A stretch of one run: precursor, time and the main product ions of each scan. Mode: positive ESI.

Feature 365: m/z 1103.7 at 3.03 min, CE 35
339.3 4; 340.3 3; 357.2 3
485.4 11; 486.5 9; 487.3 3
504.4 4; 514.4 3; 536.2 3
537.4 3; 607.3 10; 608.5 3
632.3 3; 647.3 18; 648.5 8
665.4 100; 666.4 39; 667.3 7
746.4 4; 747.1 2; 816.1 2
834.3 6; 835.4 6; 860.6 3
891.4 4; 892.4 11; 893.4 7
894.2 2; 1043.5 36; 1044.6 18
1045.7 5; 1083.6 19; 1084.6 14

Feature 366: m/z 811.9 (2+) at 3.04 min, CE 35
308.3 4; 439.2 5; 456.3 3
626.5 3; 665.9 14; 666.7 12
667.8 2; 671.2 3; 672.2 3
680.2 95; 681.1 16; 682.2 4
722.8 19; 723.5 8; 727.8 11
728.6 3; 736.4 100; 737.2 84
738.1 7; 788.1 26; 789.1 11
793.3 13; 794.0 5; 994.5 7
995.5 4; 1065.5 13; 1066.6 8
1067.7 2; 1136.9 3; 1164.6 31
1165.6 22; 1166.8 6; 1181.6 2
1221.6 15; 1222.6 6; 1358.9 3

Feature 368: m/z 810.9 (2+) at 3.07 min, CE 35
308.3 3; 456.3 2; 538.4 4
666.2 13; 667.0 5; 680.1 57
681.1 11; 722.5 9; 723.1 12
727.8 5; 736.6 100; 737.6 23
788.1 15; 789.0 5; 792.7 2
793.5 9; 994.5 6; 995.5 3
1065.5 7; 1066.6 4; 1067.5 3
1164.6 22; 1165.7 7; 1166.7 4
1221.6 9; 1222.6 5; 1223.6 3

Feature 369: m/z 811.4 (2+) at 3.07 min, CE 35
308.2 2; 666.1 13; 667.1 5
680.1 47; 681.1 9; 722.7 9
723.6 3; 727.7 6; 736.6 100
737.6 19; 787.9 7; 788.6 8
789.5 3; 793.0 2; 793.9 2
794.8 2; 994.5 4; 995.5 2
1065.5 8; 1066.5 4; 1164.5 17
1165.6 9; 1166.6 3; 1221.6 7
1222.7 4; 1223.6 3

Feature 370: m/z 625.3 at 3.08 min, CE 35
195.2 3; 363.3 5; 381.3 11
395.3 21; 396.4 5; 411.5 8
413.2 45; 414.3 12; 450.4 2
593.3 14; 594.4 5; 607.3 100
608.4 23; 609.3 5

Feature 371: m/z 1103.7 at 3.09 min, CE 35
339.4 7; 391.4 3; 485.4 8
486.3 10; 487.2 3; 504.3 6
536.5 4; 598.5 3; 607.5 9
608.5 5; 632.4 7; 633.5 3
647.4 21; 648.2 9; 665.3 100
666.4 36; 667.1 7; 712.4 3
745.6 3; 763.3 3; 833.9 3
834.7 3; 835.5 2; 859.4 7
892.5 17; 893.4 11; 894.5 4
988.4 5; 989.5 3; 1043.4 30
1044.4 20; 1045.3 7; 1046.4 3
1083.6 19; 1084.7 12; 1085.4 3

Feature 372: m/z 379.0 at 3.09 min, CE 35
310.0 100; 311.0 13; 312.0 25

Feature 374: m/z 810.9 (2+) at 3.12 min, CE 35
456.3 3; 538.5 3; 666.1 21
667.1 4; 671.4 2; 680.1 53
681.0 16; 722.6 12; 723.3 4
727.6 6; 728.7 2; 736.6 100
737.5 18; 780.5 3; 787.9 8
788.6 11; 793.1 3; 793.7 4
795.3 2; 994.6 6; 995.5 2
1065.5 9; 1066.6 3; 1164.6 18
1165.6 11; 1166.7 4; 1221.5 7
1222.7 7; 1358.7 2

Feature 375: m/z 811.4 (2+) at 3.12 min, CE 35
666.1 14; 667.0 4; 680.1 47
681.2 10; 722.8 12; 724.1 2
727.8 3; 736.7 100; 737.5 10
738.1 5; 788.0 10; 788.6 9
789.3 3; 793.2 7; 794.0 6
994.5 4; 1065.5 7; 1066.6 6
1164.5 16; 1165.6 11; 1166.8 3
1221.6 7; 1222.6 5

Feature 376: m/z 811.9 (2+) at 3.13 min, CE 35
308.2 4; 407.3 2; 439.1 2
456.3 4; 538.5 3; 611.7 3
626.4 3; 666.1 30; 667.0 5
680.1 78; 681.1 16; 722.7 16
723.7 5; 727.4 3; 728.1 5
736.4 100; 737.1 82; 737.9 7
780.3 2; 788.2 31; 789.1 3
790.1 2; 793.3 8; 794.2 6
994.5 7; 995.6 3; 1065.6 11
1066.5 8; 1067.7 3; 1164.5 28
1165.5 18; 1166.6 5; 1167.7 3
1221.6 12; 1222.6 8; 1223.6 5

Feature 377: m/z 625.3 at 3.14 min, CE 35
195.2 6; 210.3 2; 231.2 2
321.6 2; 322.4 2; 349.2 3
354.3 2; 381.4 9; 395.3 14
396.3 8; 411.3 8; 413.3 63
414.3 7; 448.3 6; 593.4 15
594.3 4; 607.3 100; 608.3 33

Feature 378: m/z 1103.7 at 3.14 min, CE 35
339.3 4; 485.4 9; 486.5 15
504.3 4; 505.3 3; 536.1 6
537.5 2; 598.3 5; 607.2 12
608.4 2; 632.4 3; 633.3 2
647.4 23; 648.5 5; 649.3 4
665.3 100; 666.3 41; 667.3 13
745.4 3; 834.6 3; 835.4 4
859.7 3; 873.8 3; 874.9 4
875.6 3; 891.6 5; 892.6 11
893.5 3; 971.7 4; 989.7 3
1043.5 32; 1044.5 21; 1045.5 5
1083.7 24; 1084.7 14; 1085.8 8

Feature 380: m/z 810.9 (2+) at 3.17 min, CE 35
308.3 3; 456.3 2; 666.2 18
667.1 4; 680.2 56; 681.0 12
682.0 3; 722.7 19; 723.5 4
727.6 6; 728.6 2; 736.6 100
737.6 18; 788.0 8; 788.7 11
793.1 6; 794.1 5; 994.6 4
1065.5 9; 1066.6 6; 1164.6 22
1165.6 14; 1166.6 4; 1221.6 9
1222.7 6; 1223.7 2

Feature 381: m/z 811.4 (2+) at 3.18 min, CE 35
308.2 7; 456.2 4; 538.4 5
609.2 3; 626.4 3; 666.2 34
667.2 5; 671.2 5; 680.1 96
681.0 26; 722.4 15; 723.1 21
724.0 3; 727.7 10; 728.8 3
736.3 97; 737.1 100; 738.1 14
780.2 4; 788.1 37; 789.2 11
792.9 4; 793.6 19; 794.7 3
994.6 10; 995.5 4; 1065.6 17
1066.6 11; 1067.6 5; 1164.6 30
1165.6 23; 1166.6 11; 1221.6 12
1222.6 13; 1358.8 4; 1359.7 3

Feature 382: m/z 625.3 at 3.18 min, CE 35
195.2 4; 381.3 4; 382.3 4
395.4 20; 396.4 5; 411.3 8
413.3 50; 414.3 16; 448.5 2
450.2 4; 591.1 3; 593.4 21
594.3 8; 607.3 100; 608.3 30
609.3 3

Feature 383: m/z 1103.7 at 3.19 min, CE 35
339.3 6; 391.4 3; 485.5 9
486.4 13; 487.4 3; 504.2 6
514.5 4; 536.2 3; 598.4 3
607.3 9; 608.5 6; 632.2 3
633.5 4; 637.2 4; 647.3 14
648.4 10; 665.4 100; 666.4 41
667.5 5; 745.4 5; 746.7 4
834.6 9; 835.6 4; 859.5 4
860.3 2; 892.4 16; 893.5 7
894.5 3; 988.6 4; 1043.5 39
1044.5 28; 1045.5 6; 1080.4 3
1083.7 19; 1084.9 11; 1085.7 5

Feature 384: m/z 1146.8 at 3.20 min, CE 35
1043.4 6; 1101.4 100; 1102.4 16

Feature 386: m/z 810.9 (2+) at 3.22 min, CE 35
308.3 5; 421.3 3; 439.2 3
609.5 3; 626.5 3; 657.5 2
665.9 22; 666.6 17; 679.9 67
680.6 62; 681.5 7; 722.7 41
723.9 4; 727.5 6; 728.1 10
736.4 100; 737.0 83; 737.7 25
738.5 3; 780.3 3; 787.9 17
788.5 22; 792.7 5; 793.3 15
794.0 4; 795.0 3; 994.6 7
995.6 6; 1065.6 14; 1066.6 13
1164.6 38; 1165.6 20; 1166.7 8
1221.7 16; 1222.7 10; 1223.6 3

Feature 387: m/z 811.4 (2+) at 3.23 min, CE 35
290.4 2; 308.3 6; 421.3 4
439.2 3; 456.3 3; 538.4 2
611.8 4; 666.1 27; 667.0 5
671.1 3; 680.1 90; 681.0 23
722.6 26; 723.4 7; 724.3 3
727.5 7; 728.4 5; 736.4 100
737.2 94; 738.1 10; 753.7 3
788.2 34; 789.3 6; 793.2 6
793.9 7; 795.4 2; 994.5 5
995.7 3; 1065.6 11; 1066.6 10
1164.6 30; 1165.6 20; 1166.8 7
1221.7 14; 1222.6 8; 1223.6 3

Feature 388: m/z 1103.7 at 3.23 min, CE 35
339.2 6; 340.4 4; 372.2 3
485.4 9; 486.3 11; 487.4 6
504.4 3; 505.4 3; 514.2 5
536.3 4; 607.3 11; 608.5 3
632.5 4; 633.4 3; 637.3 3
647.4 27; 648.3 6; 665.4 100
666.5 42; 667.5 9; 745.3 5
746.5 4; 779.4 2; 833.9 3
835.6 3; 859.5 7; 892.2 16
893.3 5; 988.8 3; 1043.5 31
1044.6 15; 1045.5 3; 1046.2 2
1083.7 19; 1084.8 11; 1085.6 4

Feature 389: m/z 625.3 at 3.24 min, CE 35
195.2 5; 321.3 3; 324.1 2
349.2 3; 354.3 4; 381.3 13
382.3 2; 395.2 20; 396.3 6
411.3 10; 413.2 59; 414.3 13
415.4 4; 436.3 2; 448.3 4
593.3 16; 594.3 8; 607.3 100
608.4 35; 609.5 3

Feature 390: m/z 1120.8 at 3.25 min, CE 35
339.4 5; 485.1 6; 607.5 5
648.3 4; 665.5 27; 666.4 68
766.3 2; 835.5 3; 875.7 9
893.1 20; 894.5 3; 907.7 3
966.0 2; 1016.6 9; 1044.4 81
1045.5 9; 1079.1 3; 1084.6 29
1085.5 8; 1088.5 7; 1093.8 3
1102.4 100; 1103.5 10

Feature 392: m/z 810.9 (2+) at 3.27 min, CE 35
308.3 2; 665.9 7; 666.7 10
679.8 26; 680.5 31; 681.5 5
722.4 11; 723.1 8; 724.0 4
727.6 5; 728.4 4; 736.6 100
737.6 19; 787.8 9; 788.5 10
789.4 2; 793.7 7; 994.5 4
995.5 2; 1065.5 7; 1066.5 6
1136.6 2; 1164.6 13; 1165.6 11
1166.6 4; 1221.7 10; 1222.8 9
1358.7 2

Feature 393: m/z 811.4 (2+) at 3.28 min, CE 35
308.2 3; 456.4 2; 538.4 2
666.0 9; 666.7 5; 680.1 56
681.2 10; 722.7 13; 723.8 4
727.7 4; 736.6 100; 737.5 17
738.3 3; 788.1 14; 789.0 4
793.2 8; 794.1 3; 994.6 5
995.5 2; 1065.5 11; 1066.6 5
1164.6 17; 1165.6 11; 1166.6 4
1221.7 8; 1222.7 4

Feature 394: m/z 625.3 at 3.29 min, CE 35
195.1 9; 322.2 5; 332.3 3
381.3 6; 382.3 2; 395.3 22
396.4 8; 411.5 7; 413.2 52
414.4 10; 429.3 3; 448.2 3
593.4 15; 594.2 5; 607.3 100
608.4 42; 609.5 5

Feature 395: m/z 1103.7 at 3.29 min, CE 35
339.1 6; 372.4 3; 485.3 17
486.2 12; 487.3 4; 504.4 4
514.3 4; 515.7 4; 536.4 4
607.3 15; 608.4 3; 632.3 5
633.6 6; 637.4 3; 647.4 15
648.4 9; 649.7 4; 665.3 100
666.3 36; 667.4 6; 745.4 6
834.4 7; 835.2 3; 859.6 4
860.5 3; 891.7 6; 892.5 10
893.4 8; 988.6 4; 1043.5 35
1044.5 21; 1045.5 5; 1083.1 6
1083.7 18; 1084.6 13; 1085.4 5

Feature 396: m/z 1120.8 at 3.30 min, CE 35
339.4 4; 372.5 3; 539.7 8
541.2 4; 571.1 18; 598.4 3
599.4 2; 607.5 5; 608.4 9
648.4 9; 665.6 64; 666.4 29
667.2 2; 730.3 4; 780.4 4
785.7 2; 835.6 2; 893.2 46
965.1 3; 1044.3 36; 1045.6 7
1077.8 4; 1084.5 21; 1085.6 12
1087.7 10; 1093.8 7; 1094.6 3
1101.7 24; 1102.5 100

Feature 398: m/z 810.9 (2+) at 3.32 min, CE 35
308.3 3; 421.3 2; 456.3 3
666.1 21; 667.1 3; 679.5 4
680.1 57; 681.1 10; 722.5 9
723.1 8; 727.7 4; 736.6 100
737.6 16; 787.9 10; 788.7 11
792.8 2; 793.7 7; 794.6 3
994.5 6; 995.6 3; 1065.4 8
1066.6 5; 1164.6 22; 1165.6 14
1166.6 4; 1221.6 9; 1222.7 7
1223.7 3; 1358.6 2

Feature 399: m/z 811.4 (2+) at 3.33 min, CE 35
308.3 2; 456.3 2; 665.9 10
666.5 8; 671.6 2; 680.1 52
681.0 13; 682.2 2; 722.4 10
723.1 13; 724.2 2; 727.6 5
736.6 100; 737.6 26; 788.1 21
789.1 2; 793.4 3; 794.1 4
994.5 5; 995.6 2; 1065.6 9
1066.6 5; 1067.6 2; 1164.6 17
1165.6 12; 1166.7 6; 1221.6 8
1222.6 5; 1223.9 2

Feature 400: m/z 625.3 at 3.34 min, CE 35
195.1 4; 354.2 3; 363.4 3
364.4 4; 381.2 8; 384.5 2
395.3 23; 396.4 7; 411.4 2
412.3 3; 413.3 61; 414.3 11
521.4 3; 575.3 2; 593.3 13
594.6 3; 607.3 100; 608.5 23

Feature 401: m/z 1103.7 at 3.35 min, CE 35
339.2 7; 357.2 3; 485.3 18
486.3 11; 487.4 6; 504.5 6
514.3 3; 598.4 3; 607.4 10
608.4 5; 632.4 8; 633.4 4
638.9 3; 647.4 26; 648.4 7
664.7 3; 665.4 100; 666.4 34
667.4 7; 745.6 5; 779.6 3
834.4 4; 859.5 3; 860.5 5
891.4 5; 892.4 13; 893.5 4
894.4 3; 970.8 3; 988.4 4
1043.5 31; 1044.5 15; 1045.5 11
1073.7 3; 1083.6 19; 1084.7 9

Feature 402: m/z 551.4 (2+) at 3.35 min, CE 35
210.1 7; 211.1 5; 324.3 73
325.3 9; 389.8 9; 422.3 3
438.4 17; 447.0 3; 460.5 4
485.6 3; 495.2 16; 497.0 3
506.6 2; 533.5 5; 536.4 3
573.8 2; 632.2 4; 633.3 2
649.8 2; 665.5 4; 676.4 2
720.5 8; 737.2 3; 760.6 6
778.4 100; 779.5 25; 780.5 10
821.4 3; 859.6 20; 860.6 8
861.5 3; 874.5 2; 875.5 3
970.5 3; 988.3 19; 989.5 10

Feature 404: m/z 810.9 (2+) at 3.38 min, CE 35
308.3 3; 666.1 18; 667.2 3
671.6 3; 680.1 49; 681.0 8
722.6 13; 723.5 4; 727.8 6
736.6 100; 737.5 14; 738.2 5
788.1 16; 789.0 6; 793.3 6
794.1 5; 994.5 5; 995.6 2
1065.5 8; 1066.6 5; 1164.7 15
1165.6 11; 1166.7 4; 1221.6 9
1222.7 5; 1223.7 2

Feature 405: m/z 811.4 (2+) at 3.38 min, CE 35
308.3 3; 421.3 2; 666.1 16
667.3 2; 671.5 2; 680.1 52
681.1 12; 722.6 13; 723.6 4
727.7 6; 728.6 3; 736.6 100
737.6 26; 738.4 3; 788.2 20
789.1 4; 793.4 13; 794.4 2
994.4 4; 995.6 2; 1065.6 9
1066.6 5; 1164.6 16; 1165.5 11
1166.6 4; 1221.7 10; 1222.6 5
1223.5 3

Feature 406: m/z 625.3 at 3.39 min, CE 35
195.0 5; 336.3 2; 381.2 9
395.4 17; 396.3 6; 411.4 8
413.2 62; 414.3 18; 449.4 2
450.4 4; 593.4 22; 594.3 7
596.9 2; 607.4 100; 608.4 42

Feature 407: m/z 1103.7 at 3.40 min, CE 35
339.2 5; 391.3 3; 485.3 10
486.4 10; 504.4 5; 514.4 4
535.7 3; 607.4 8; 608.5 4
632.4 8; 647.3 27; 648.6 5
665.4 100; 666.3 28; 667.3 6
745.5 3; 746.5 4; 834.5 4
859.5 7; 874.4 3; 891.5 5
892.6 12; 970.6 3; 1043.5 31
1044.6 18; 1045.7 4; 1073.8 3
1083.6 20; 1084.7 17; 1085.6 6

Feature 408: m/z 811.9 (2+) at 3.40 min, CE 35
308.3 7; 421.3 3; 439.2 3
456.3 2; 609.4 3; 666.1 25
667.2 6; 671.8 2; 680.1 77
681.0 16; 681.7 6; 682.4 2
722.7 21; 723.7 7; 727.8 10
728.6 4; 729.4 2; 736.4 88
737.1 100; 738.0 12; 780.5 2
788.2 26; 789.1 4; 792.7 5
793.5 10; 794.3 4; 994.8 7
1065.5 14; 1066.5 9; 1164.6 26
1165.6 17; 1166.7 7; 1221.7 13
1222.6 9; 1223.6 3; 1358.8 3

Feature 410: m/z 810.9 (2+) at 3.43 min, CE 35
308.2 3; 456.2 2; 666.1 17
667.0 4; 671.3 2; 679.8 41
680.8 36; 714.3 2; 722.4 9
723.1 10; 727.7 5; 728.6 2
736.6 100; 737.6 24; 788.1 15
789.1 6; 793.1 6; 794.0 6
994.5 5; 995.5 3; 1065.6 10
1066.7 4; 1136.6 2; 1164.6 20
1165.6 12; 1166.7 5; 1221.7 8
1222.7 5; 1223.7 3

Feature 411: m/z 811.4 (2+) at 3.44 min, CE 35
308.3 3; 538.4 2; 666.1 19
667.2 4; 680.1 53; 681.1 15
722.6 11; 723.6 3; 727.8 8
728.5 2; 736.6 100; 737.6 21
788.2 16; 789.1 4; 793.3 5
794.0 6; 994.6 5; 1065.5 8
1066.6 4; 1067.7 2; 1164.6 18
1165.6 12; 1166.6 4; 1221.7 9
1222.7 7

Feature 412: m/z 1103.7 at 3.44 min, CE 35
339.2 2; 340.3 2; 391.3 4
447.0 2; 485.4 15; 486.3 14
504.4 6; 514.3 2; 536.1 5
538.3 2; 598.7 2; 607.4 13
608.2 7; 632.4 4; 633.4 3
647.4 18; 648.5 5; 665.4 100
666.4 30; 667.5 2; 745.3 7
746.4 3; 834.5 3; 835.4 3
859.5 5; 875.3 3; 891.5 2
892.4 10; 893.3 9; 989.7 2
1043.4 26; 1044.4 23; 1045.5 5
1083.6 15; 1084.7 12; 1085.8 5

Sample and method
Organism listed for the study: Glycine max
Mass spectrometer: LTQ-FT (Thermo Fisher Scientific)
Sample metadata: organism: Glycine max; tissue: green seed; cultivar: Kamogawashichiri
Project: Comparison of seed metabolites among soybean varieties
